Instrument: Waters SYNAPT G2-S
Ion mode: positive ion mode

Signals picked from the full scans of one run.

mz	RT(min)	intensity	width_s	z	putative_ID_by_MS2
813.678	29.07	1.4e3	12	-
297.046	29.08	5.2e3	13	1
445.082	29.08	3.8e3	12	-
539.162	29.08	3.6e3	10	-
446.083	29.08	2.0e3	10	-
357.012	29.08	1.9e3	10	-
415.035	29.10	2.6e3	17	1
612.184	29.27	1.7e3	12	-
301.285	29.44	1.8e3	20	-
813.681	29.54	1.5e3	9	-
493.496	29.68	1.6e3	37	-
611.183	29.81	2.8e3	35	-
685.205	29.81	1.3e3	3	-
711.508	29.84	2.7e3	75	-
685.198	29.86	1.9e3	4	-
505.496	29.86	1.6e3	42	-
686.200	30.06	1.8e3	17	-
816.700	30.09	1.7e3	59	-
493.497	30.09	1.8e3	7	-
695.536	30.19	1.3e3	12	-
710.607	30.25	1.4e3	14	1
505.496	30.29	1.6e3	16	1
813.682	30.41	1.3e3	14	-
685.201	30.53	2.1e3	50	-
451.486	30.54	1.3e3	9	-
505.498	30.62	1.6e3	10	-
686.198	30.62	1.6e3	4	-
712.512	30.64	1.7e3	4	-
163.039	30.82	4.2e3	154	-
710.611	30.82	1.3e3	2	1
383.329	30.85	1.3e3	13	-
686.201	30.90	1.6e3	12	-
710.606	30.90	1.5e3	3	-
692.587	30.90	1.4e3	12	-
612.189	30.90	1.3e3	3	-
611.190	30.94	1.8e3	5	-
816.706	31.04	1.6e3	10	-
536.163	31.04	1.3e3	12	-
801.681	31.04	1.4e3	56	-
710.604	31.18	1.5e3	11	-
815.702	31.23	2.1e3	7	-
656.578	31.37	1.5e3	14	-
711.508	31.38	3.1e3	133	-
813.680	31.38	1.3e3	32	-
801.680	31.40	1.4e3	9	-
449.789	31.41	1.7e3	123	1
479.524	31.52	1.4e3	5	-
690.579	31.57	7.8e3	503	-
656.580	31.58	1.6e3	25	1
493.496	31.67	1.8e3	17	-
685.201	31.67	2.0e3	63	-
816.700	31.71	1.8e3	10	-
610.182	31.80	5.1e3	228	-
505.496	31.82	1.8e3	50	-
684.200	31.82	3.2e3	123	-
695.535	31.82	1.3e3	24	-
479.517	31.87	1.8e3	80	-
686.199	31.87	1.8e3	51	-
355.069	31.90	1.3e3	68	-
536.163	31.91	1.6e3	56	-
465.501	31.91	2.2e3	95	-
493.385	32.09	2.9e3	13	-
801.681	32.11	1.4e3	37	-
815.696	32.11	3.7e3	34	-	SM 42:1;O2, C47H95N2O6P [M+H]+
813.674	32.12	1.5e3	3	-
673.553	32.16	1.3e3	13	-
611.183	32.16	3.2e3	90	-
813.685	32.27	1.4e3	10	-
685.199	32.28	2.2e3	7	-
816.699	32.28	1.9e3	18	-
695.533	32.28	1.3e3	16	-
441.296	32.29	2.1e3	28	1
710.605	32.31	1.7e3	27	1
610.182	32.35	5.3e3	70	-
301.285	32.36	1.7e3	139	-
691.583	32.36	4.1e3	314	-
684.200	32.36	3.3e3	33	-
801.679	32.36	1.4e3	23	-
479.481	32.38	2.4e3	22	-
710.605	32.38	1.6e3	36	-
684.200	32.45	3.2e3	25	-
712.511	32.46	1.6e3	22	1
816.700	32.46	1.6e3	28	-
611.182	32.50	2.8e3	31	-
685.200	32.52	2.0e3	26	-
479.522	32.55	1.3e3	7	-
612.181	32.61	2.6e3	54	-
686.199	32.62	1.6e3	12	-
465.504	32.75	1.5e3	5	-
712.512	32.79	1.4e3	18	-
479.518	32.84	1.3e3	18	-
301.285	33.14	1.4e3	17	-
369.353	33.14	1.3e3	5	1
84.960	33.21	1.6e3	8	-
690.580	33.23	2.2e3	14	-
